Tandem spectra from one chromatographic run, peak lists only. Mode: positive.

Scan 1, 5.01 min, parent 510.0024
103.076 (90) | 113.088 (21) | 131.106 (20) | 133.083 (60) | 147.100 (25) | 154.106 (19) | 191.129 (20) | 219.122 (19) | 224.130 (21) | 229.049 (22) | 233.123 (27) | 303.157 (20) | 314.162 (21) | 321.925 (35) | 329.227 (21) | 331.188 (20) | 392.933 (20) | 454.932 (34) | 457.306 (22) | 470.918 (23) | 491.040 (31) | 498.492 (50) | 499.273 (19) | 502.222 (27) | 504.270 (23) | 507.498 (100) | 507.969 (26) | 508.006 (58)

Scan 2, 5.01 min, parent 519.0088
89.058 (33) | 103.076 (20) | 108.057 (13) | 117.093 (21) | 133.087 (27) | 147.109 (16) | 177.111 (31) | 206.988 (12) | 208.054 (14) | 215.122 (12) | 229.923 (21) | 241.236 (14) | 247.096 (13) | 316.839 (14) | 327.198 (12) | 367.869 (12) | 451.316 (17) | 480.495 (17) | 484.821 (13) | 498.495 (32) | 498.997 (29) | 503.302 (13) | 507.506 (100) | 508.487 (16) | 509.924 (18) | 509.995 (12) | 510.494 (15) | 519.016 (16)

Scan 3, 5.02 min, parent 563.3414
103.075 (100) | 104.079 (31) | 132.099 (29) | 133.085 (74) | 133.127 (30) | 147.099 (44) | 179.123 (41) | 191.125 (30) | 267.196 (41) | 274.098 (37) | 286.109 (34) | 306.216 (41) | 313.892 (45) | 336.680 (42) | 349.174 (29) | 351.665 (43) | 385.238 (32) | 387.214 (32) | 398.267 (37) | 467.339 (30) | 469.396 (33) | 473.295 (31) | 485.210 (37) | 488.461 (33) | 494.779 (30) | 516.701 (32) | 548.711 (35) | 561.339 (63)

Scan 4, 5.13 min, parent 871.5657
117.120 (2) | 118.094 (1) | 340.799 (1) | 353.207 (1) | 379.220 (1) | 479.228 (1) | 492.754 (1) | 512.421 (2) | 529.312 (1) | 542.283 (1) | 564.445 (1) | 577.355 (1) | 603.225 (1) | 614.296 (1) | 624.007 (2) | 650.074 (1) | 693.190 (1) | 694.715 (1) | 699.973 (1) | 700.695 (1) | 710.503 (1) | 733.354 (1) | 778.393 (1) | 796.901 (1) | 818.060 (2) | 868.618 (3) | 869.606 (2) | 871.561 (100)

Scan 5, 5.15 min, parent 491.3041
87.042 (5) | 103.077 (5) | 117.091 (9) | 133.086 (5) | 133.967 (6) | 136.077 (5) | 147.104 (5) | 169.082 (4) | 187.114 (6) | 200.240 (6) | 202.119 (7) | 206.138 (7) | 207.158 (6) | 213.108 (4) | 235.153 (6) | 251.146 (5) | 277.114 (5) | 303.185 (5) | 339.313 (5) | 401.259 (7) | 402.699 (4) | 403.224 (6) | 406.355 (6) | 447.263 (5) | 488.793 (10) | 488.823 (10) | 489.299 (11) | 491.300 (100)

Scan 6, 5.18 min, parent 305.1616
183.108 (13) | 206.936 (6) | 213.881 (11) | 231.087 (8) | 245.230 (9) | 266.954 (6) | 287.151 (5) | 305.158 (100)

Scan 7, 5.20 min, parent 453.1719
87.047 (11) | 89.061 (9) | 101.055 (7) | 102.082 (6) | 103.076 (31) | 133.085 (16) | 147.107 (6) | 161.124 (10) | 177.115 (6) | 184.939 (6) | 187.112 (6) | 191.123 (8) | 213.127 (8) | 221.136 (6) | 224.125 (6) | 233.075 (9) | 238.145 (11) | 246.135 (7) | 249.172 (11) | 323.194 (10) | 342.101 (6) | 343.184 (7) | 349.161 (7) | 365.205 (7) | 384.213 (7) | 437.196 (7) | 443.500 (7) | 453.168 (100)

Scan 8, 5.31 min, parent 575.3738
101.059 (10) | 103.077 (78) | 104.078 (17) | 117.090 (97) | 131.105 (36) | 133.084 (58) | 133.110 (10) | 145.121 (10) | 147.101 (100) | 148.106 (15) | 161.116 (33) | 161.142 (10) | 177.112 (32) | 179.127 (12) | 189.112 (13) | 191.125 (24) | 209.127 (16) | 223.139 (11) | 223.161 (10) | 249.182 (11) | 251.148 (10) | 311.202 (10) | 345.729 (10) | 403.224 (14) | 419.877 (10) | 475.293 (11) | 573.011 (16) | 573.319 (25)

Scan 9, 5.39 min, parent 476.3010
89.061 (18) | 103.080 (42) | 107.047 (6) | 117.093 (19) | 129.113 (7) | 133.088 (21) | 147.110 (10) | 149.092 (8) | 161.118 (13) | 165.100 (7) | 177.112 (15) | 187.115 (9) | 203.060 (6) | 238.179 (7) | 250.172 (7) | 263.187 (9) | 329.199 (11) | 350.696 (7) | 403.235 (7) | 450.252 (6) | 457.329 (6) | 474.790 (7) | 476.298 (100)

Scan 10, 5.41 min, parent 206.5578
105.035 (100) | 146.974 (20) | 147.002 (17) | 148.944 (15) | 160.989 (28) | 170.967 (13) | 178.999 (14) | 193.124 (20) | 194.909 (13) | 195.049 (42) | 197.011 (23)

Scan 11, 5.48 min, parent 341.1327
133.086 (37) | 136.921 (100) | 154.932 (42) | 156.943 (6) | 172.945 (34) | 190.954 (94) | 195.047 (34) | 221.068 (20) | 223.201 (22) | 227.202 (30) | 233.940 (7) | 292.819 (31) | 308.825 (11) | 321.233 (27) | 321.863 (16) | 322.677 (34) | 323.120 (45) | 325.148 (25) | 341.130 (74)

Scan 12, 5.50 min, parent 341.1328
101.060 (60) | 123.114 (9) | 154.930 (40) | 190.954 (100) | 222.847 (32) | 257.150 (34) | 261.083 (34) | 266.221 (25) | 279.187 (40) | 305.102 (24) | 305.307 (35) | 310.868 (30) | 320.375 (47) | 322.878 (45) | 325.252 (20) | 325.299 (45) | 326.765 (7) | 328.907 (17) | 332.861 (54) | 339.068 (21) | 339.249 (32)

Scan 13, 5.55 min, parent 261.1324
111.084 (9) | 233.062 (6) | 248.945 (13) | 255.017 (5) | 261.131 (100)

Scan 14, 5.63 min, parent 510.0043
89.060 (89) | 102.067 (32) | 115.046 (40) | 117.090 (98) | 121.028 (35) | 133.081 (33) | 161.117 (35) | 177.113 (75) | 191.129 (100) | 209.136 (33) | 211.117 (45) | 214.144 (41) | 217.108 (40) | 231.121 (35) | 239.119 (32) | 246.928 (41) | 261.140 (33) | 326.190 (37) | 407.190 (33) | 435.254 (45) | 492.144 (32) | 498.500 (87) | 503.801 (32) | 506.324 (36) | 506.823 (38) | 507.497 (91) | 507.994 (44) | 508.309 (32)

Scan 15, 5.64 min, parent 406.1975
153.126 (2) | 188.102 (2) | 211.982 (2) | 218.127 (2) | 253.187 (2) | 258.064 (2) | 261.896 (3) | 268.011 (3) | 268.263 (3) | 288.054 (3) | 289.205 (2) | 292.189 (2) | 310.919 (5) | 312.223 (4) | 314.841 (3) | 316.217 (3) | 321.208 (3) | 333.822 (2) | 357.909 (2) | 368.886 (3) | 381.699 (2) | 388.182 (36) | 388.883 (2) | 389.187 (8) | 389.862 (2) | 390.182 (2) | 401.914 (2) | 406.194 (100)

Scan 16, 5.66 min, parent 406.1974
163.111 (1) | 171.039 (1) | 175.972 (2) | 217.079 (1) | 222.102 (2) | 250.154 (1) | 251.168 (1) | 253.177 (2) | 266.858 (1) | 268.260 (2) | 286.999 (1) | 294.206 (2) | 306.208 (2) | 316.215 (2) | 324.082 (2) | 359.995 (1) | 360.386 (2) | 372.212 (3) | 387.228 (2) | 388.182 (36) | 388.682 (3) | 388.909 (2) | 389.184 (8) | 389.677 (2) | 390.218 (3) | 396.220 (1) | 397.869 (2) | 406.195 (100)

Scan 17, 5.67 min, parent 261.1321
184.940 (5) | 196.941 (5) | 221.923 (4) | 235.055 (5) | 243.026 (6) | 259.286 (11) | 261.133 (100)

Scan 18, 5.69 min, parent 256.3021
121.096 (2) | 135.008 (2) | 203.178 (3) | 221.145 (1) | 225.920 (2) | 239.099 (2) | 239.145 (3) | 241.155 (2) | 256.300 (100)

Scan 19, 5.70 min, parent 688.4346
89.055 (6) | 133.087 (10) | 147.103 (5) | 166.104 (6) | 199.127 (5) | 215.037 (5) | 225.020 (6) | 242.141 (5) | 251.107 (5) | 309.226 (5) | 313.206 (5) | 350.192 (7) | 388.344 (6) | 419.843 (5) | 434.265 (6) | 437.204 (5) | 498.817 (5) | 508.298 (5) | 539.093 (5) | 549.762 (5) | 614.751 (5) | 653.408 (6) | 672.712 (5) | 684.978 (5) | 685.422 (5) | 685.953 (16) | 686.444 (26) | 688.427 (100)

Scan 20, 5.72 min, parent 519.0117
123.082 (20) | 129.092 (21) | 131.109 (16) | 161.122 (18) | 176.105 (23) | 184.090 (18) | 205.142 (17) | 236.162 (17) | 270.274 (17) | 301.167 (29) | 312.021 (28) | 343.931 (18) | 356.212 (18) | 388.175 (17) | 446.467 (26) | 473.065 (17) | 473.793 (30) | 480.915 (20) | 495.983 (21) | 497.012 (22) | 498.492 (59) | 498.997 (22) | 504.340 (16) | 507.502 (100) | 507.989 (18) | 511.048 (21) | 516.276 (18) | 517.315 (22)

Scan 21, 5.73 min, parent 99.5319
79.020 (30) | 81.522 (64) | 88.024 (78) | 90.523 (21) | 93.734 (9) | 99.530 (100)

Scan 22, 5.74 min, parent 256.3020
89.060 (4) | 95.085 (2) | 190.043 (5) | 195.907 (3) | 220.210 (3) | 221.180 (4) | 237.119 (4) | 239.148 (10) | 240.268 (4) | 256.300 (100)

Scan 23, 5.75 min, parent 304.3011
192.064 (100) | 212.239 (78) | 292.103 (38)

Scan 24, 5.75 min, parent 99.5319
79.015 (100) | 87.003 (59) | 88.023 (67)

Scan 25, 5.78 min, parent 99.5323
87.005 (19) | 88.025 (100) | 97.031 (25)

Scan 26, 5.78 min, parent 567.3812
101.062 (35) | 103.078 (72) | 117.093 (100) | 117.133 (22) | 118.093 (34) | 121.085 (30) | 131.109 (24) | 133.090 (47) | 161.120 (30) | 173.095 (21) | 177.118 (29) | 215.144 (18) | 235.151 (23) | 263.889 (21) | 273.164 (25) | 289.174 (24) | 323.198 (34) | 362.236 (20) | 368.090 (21) | 381.362 (19) | 428.370 (18) | 465.984 (22) | 468.693 (20) | 493.792 (18) | 517.069 (20) | 528.356 (19) | 551.786 (22) | 565.327 (26)

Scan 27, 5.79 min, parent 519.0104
103.076 (32) | 117.094 (19) | 133.085 (47) | 161.118 (28) | 179.104 (23) | 185.130 (26) | 227.926 (20) | 247.931 (19) | 249.174 (31) | 253.192 (24) | 285.188 (30) | 290.170 (21) | 293.181 (20) | 299.919 (19) | 312.861 (19) | 369.370 (25) | 381.250 (25) | 401.723 (25) | 418.849 (22) | 462.109 (21) | 480.476 (23) | 484.296 (27) | 492.841 (20) | 498.501 (75) | 498.598 (20) | 507.498 (100) | 507.995 (27) | 516.806 (23)

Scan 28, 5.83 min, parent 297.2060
132.063 (78) | 195.173 (54) | 236.258 (48) | 238.993 (100) | 245.134 (21) | 257.255 (57) | 282.070 (77)

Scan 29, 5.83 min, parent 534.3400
89.063 (18) | 103.081 (10) | 104.076 (8) | 107.086 (9) | 117.091 (18) | 133.087 (16) | 147.099 (19) | 161.118 (31) | 175.138 (8) | 237.187 (10) | 251.232 (8) | 258.895 (11) | 276.000 (8) | 279.824 (8) | 307.158 (9) | 312.133 (8) | 325.227 (10) | 380.182 (10) | 413.863 (9) | 419.263 (12) | 468.069 (9) | 481.022 (10) | 490.719 (8) | 512.692 (9) | 531.824 (21) | 531.854 (17) | 532.362 (15) | 534.335 (100)

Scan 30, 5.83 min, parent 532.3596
81.034 (22) | 89.065 (25) | 101.058 (18) | 103.074 (45) | 107.074 (22) | 117.091 (100) | 131.111 (21) | 147.096 (21) | 161.119 (48) | 175.137 (24) | 177.109 (19) | 207.100 (18) | 223.158 (26) | 268.929 (18) | 387.240 (23) | 395.488 (18) | 411.817 (21) | 420.199 (20) | 435.256 (18) | 449.275 (20) | 453.743 (20) | 467.000 (22) | 495.277 (21) | 506.817 (17) | 507.507 (35) | 507.994 (27) | 530.646 (25) | 532.366 (39)

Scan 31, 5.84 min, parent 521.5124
103.079 (57) | 131.106 (52) | 147.102 (39) | 162.120 (39) | 165.099 (43) | 172.116 (60) | 175.093 (36) | 191.135 (77) | 250.921 (40) | 262.841 (36) | 269.066 (47) | 277.096 (39) | 330.974 (39) | 335.130 (46) | 364.204 (41) | 367.135 (42) | 423.358 (47) | 442.498 (46) | 453.948 (44) | 483.106 (36) | 489.495 (41) | 498.486 (40) | 498.999 (84) | 507.490 (100) | 509.911 (40) | 511.946 (47) | 518.329 (37) | 519.352 (40)

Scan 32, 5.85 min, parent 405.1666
156.085 (77) | 231.212 (20) | 232.931 (36) | 235.093 (40) | 252.119 (10) | 269.180 (41) | 269.986 (82) | 277.198 (30) | 287.184 (56) | 306.951 (30) | 321.169 (50) | 332.352 (46) | 343.217 (41) | 351.112 (35) | 366.193 (52) | 368.875 (40) | 369.143 (47) | 370.146 (22) | 386.331 (27) | 387.138 (100) | 387.177 (31) | 387.340 (26) | 388.148 (21) | 391.678 (26) | 394.367 (51) | 394.713 (38) | 401.131 (21) | 402.222 (30)

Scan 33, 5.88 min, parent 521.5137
89.061 (33) | 125.091 (34) | 131.107 (54) | 134.089 (31) | 147.102 (52) | 161.118 (28) | 179.144 (34) | 191.135 (73) | 213.092 (46) | 227.124 (31) | 229.072 (34) | 233.176 (30) | 249.173 (37) | 283.163 (30) | 302.127 (28) | 302.682 (28) | 373.209 (27) | 397.359 (28) | 434.321 (36) | 460.489 (34) | 483.009 (33) | 498.507 (56) | 500.199 (32) | 500.311 (33) | 507.498 (100) | 508.360 (28) | 508.503 (36) | 519.336 (51)

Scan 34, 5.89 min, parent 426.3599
85.074 (3) | 95.088 (3) | 165.125 (3) | 175.133 (3) | 191.128 (2) | 222.965 (3) | 247.089 (3) | 293.132 (3) | 307.262 (52) | 308.271 (10) | 328.175 (3) | 333.252 (3) | 333.843 (3) | 337.230 (3) | 363.155 (2) | 369.157 (3) | 370.147 (3) | 393.963 (3) | 404.889 (2) | 405.161 (8) | 406.135 (2) | 406.161 (3) | 407.158 (3) | 410.850 (3) | 415.254 (3) | 423.174 (9) | 424.339 (4) | 426.357 (100)

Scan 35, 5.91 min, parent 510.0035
89.063 (57) | 101.075 (60) | 103.068 (41) | 104.079 (46) | 117.093 (92) | 134.092 (43) | 135.103 (40) | 171.086 (55) | 177.115 (49) | 191.127 (57) | 196.103 (53) | 205.147 (47) | 227.200 (60) | 249.174 (41) | 268.165 (60) | 271.129 (43) | 292.846 (50) | 305.162 (38) | 313.196 (39) | 318.165 (41) | 341.209 (41) | 346.120 (39) | 363.182 (41) | 433.958 (55) | 484.385 (43) | 498.513 (93) | 507.508 (100) | 507.947 (52)

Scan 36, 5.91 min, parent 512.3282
87.043 (23) | 133.094 (25) | 161.114 (24) | 175.133 (26) | 229.204 (21) | 247.933 (18) | 267.167 (29) | 267.908 (21) | 320.899 (19) | 334.682 (20) | 353.197 (18) | 358.003 (26) | 358.230 (23) | 377.176 (18) | 389.453 (22) | 391.801 (21) | 424.152 (24) | 448.026 (29) | 454.934 (18) | 489.575 (25) | 498.495 (22) | 500.884 (21) | 501.798 (19) | 504.684 (18) | 507.489 (85) | 509.319 (36) | 509.838 (34) | 512.330 (100)

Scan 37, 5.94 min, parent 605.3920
99.044 (2) | 100.083 (2) | 101.059 (2) | 117.091 (5) | 131.074 (2) | 133.090 (4) | 136.080 (2) | 161.115 (4) | 177.113 (3) | 189.043 (2) | 193.062 (2) | 193.146 (2) | 221.143 (5) | 231.089 (2) | 251.081 (2) | 271.075 (2) | 309.279 (3) | 342.825 (3) | 389.228 (2) | 398.735 (2) | 400.203 (2) | 409.287 (2) | 422.765 (2) | 489.311 (2) | 515.744 (2) | 533.741 (2) | 603.386 (2) | 605.388 (100)

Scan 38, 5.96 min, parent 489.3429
104.080 (26) | 117.093 (51) | 131.109 (43) | 133.085 (25) | 159.103 (31) | 189.133 (35) | 193.110 (31) | 216.123 (26) | 254.245 (35) | 273.913 (32) | 275.849 (27) | 287.179 (46) | 293.163 (37) | 302.241 (28) | 326.374 (40) | 332.793 (31) | 357.154 (35) | 392.829 (45) | 392.900 (40) | 408.852 (27) | 410.201 (26) | 413.898 (30) | 451.261 (27) | 460.291 (27) | 469.675 (31) | 474.463 (41) | 487.286 (45) | 489.340 (100)

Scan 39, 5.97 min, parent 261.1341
184.110 (10) | 238.910 (3) | 251.934 (8) | 259.154 (5) | 261.133 (100)

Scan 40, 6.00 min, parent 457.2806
107.084 (8) | 149.098 (13) | 157.088 (20) | 173.124 (8) | 185.137 (7) | 190.096 (9) | 195.141 (7) | 262.123 (8) | 273.161 (5) | 283.153 (9) | 290.899 (9) | 301.169 (5) | 310.312 (7) | 312.911 (10) | 324.353 (8) | 339.915 (8) | 369.135 (9) | 378.024 (8) | 384.868 (8) | 389.857 (9) | 394.923 (6) | 396.982 (6) | 421.334 (10) | 439.246 (9) | 455.246 (9) | 455.289 (7) | 455.516 (5) | 457.277 (100)

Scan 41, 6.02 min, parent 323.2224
107.092 (32) | 243.209 (73) | 261.956 (50) | 277.104 (100) | 287.902 (64) | 293.972 (72) | 306.372 (17) | 321.204 (47)

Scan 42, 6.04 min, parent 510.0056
111.078 (21) | 131.106 (32) | 177.109 (22) | 178.112 (26) | 224.100 (23) | 232.915 (21) | 239.152 (21) | 251.076 (20) | 276.990 (20) | 283.173 (30) | 290.139 (27) | 312.283 (35) | 321.934 (23) | 341.145 (21) | 355.851 (26) | 388.857 (31) | 394.209 (28) | 395.488 (23) | 404.843 (21) | 433.952 (21) | 453.950 (36) | 468.985 (25) | 498.485 (74) | 499.002 (24) | 506.823 (39) | 507.503 (100) | 507.752 (29) | 508.493 (34)

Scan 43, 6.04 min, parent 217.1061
174.101 (3) | 192.986 (12) | 197.997 (7) | 205.052 (7) | 217.104 (100)

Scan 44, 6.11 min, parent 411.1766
135.106 (11) | 174.071 (14) | 225.160 (10) | 241.136 (8) | 242.149 (9) | 243.165 (20) | 259.160 (14) | 261.177 (16) | 262.179 (12) | 263.827 (15) | 301.177 (10) | 305.202 (12) | 313.204 (13) | 331.223 (41) | 349.222 (19) | 350.230 (8) | 350.883 (8) | 351.181 (11) | 357.239 (17) | 360.877 (12) | 370.212 (8) | 370.937 (17) | 375.163 (13) | 388.207 (22) | 393.153 (11) | 395.195 (9) | 396.205 (13) | 411.173 (100)

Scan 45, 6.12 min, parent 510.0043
128.080 (19) | 131.102 (11) | 133.087 (16) | 204.037 (13) | 221.153 (20) | 227.199 (17) | 239.057 (12) | 257.820 (13) | 288.190 (15) | 321.929 (11) | 338.894 (15) | 353.226 (13) | 365.160 (15) | 379.832 (14) | 392.823 (14) | 396.231 (13) | 411.933 (13) | 428.997 (13) | 444.354 (14) | 453.957 (14) | 489.490 (12) | 490.548 (26) | 493.355 (11) | 498.496 (21) | 499.011 (15) | 501.843 (13) | 507.505 (100) | 508.022 (20)

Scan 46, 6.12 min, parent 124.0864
106.964 (23) | 107.000 (20) | 124.086 (100)

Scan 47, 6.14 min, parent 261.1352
171.928 (72) | 178.035 (69) | 184.106 (100)

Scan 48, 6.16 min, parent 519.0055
85.065 (23) | 89.061 (29) | 103.075 (31) | 131.109 (19) | 143.105 (18) | 145.119 (14) | 158.089 (18) | 166.027 (14) | 171.105 (17) | 175.135 (16) | 191.136 (19) | 221.150 (14) | 247.937 (18) | 277.219 (15) | 285.176 (16) | 299.135 (21) | 309.281 (21) | 343.215 (14) | 379.207 (19) | 380.381 (15) | 480.090 (17) | 498.488 (41) | 507.499 (100) | 508.015 (16) | 516.400 (56) | 517.250 (17) | 517.404 (62) | 519.001 (31)

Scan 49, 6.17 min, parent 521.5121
87.086 (24) | 117.090 (31) | 133.083 (23) | 175.113 (22) | 177.113 (73) | 203.142 (22) | 216.128 (25) | 228.921 (21) | 282.839 (24) | 310.185 (34) | 368.899 (27) | 433.946 (23) | 451.931 (25) | 453.941 (23) | 461.158 (25) | 463.858 (22) | 473.249 (36) | 498.492 (56) | 507.498 (84) | 507.845 (24) | 508.000 (64) | 511.032 (21) | 514.216 (31) | 515.276 (30) | 516.503 (31) | 519.328 (100) | 519.370 (31) | 519.827 (29)

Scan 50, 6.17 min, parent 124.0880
81.521 (25) | 124.087 (100)

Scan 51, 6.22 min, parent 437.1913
243.175 (6) | 259.166 (6) | 284.174 (6) | 297.208 (7) | 305.207 (6) | 307.264 (5) | 313.201 (5) | 331.224 (11) | 338.199 (5) | 338.404 (6) | 341.156 (5) | 342.272 (6) | 349.226 (8) | 357.231 (9) | 361.238 (7) | 365.145 (32) | 375.249 (12) | 383.165 (10) | 385.147 (9) | 393.846 (6) | 401.168 (15) | 401.196 (9) | 401.419 (5) | 418.886 (7) | 419.177 (63) | 420.182 (20) | 421.177 (11) | 437.191 (100)

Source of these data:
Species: Homo sapiens
MS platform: maXis
Sample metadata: clinical group: healthy; extract: ethanol-water 1:1; material: facial skin swab; method: C18 reverse phase, ESI positive, maXis
Project: Shiseido skin samples
Keywords: skin, beauty products
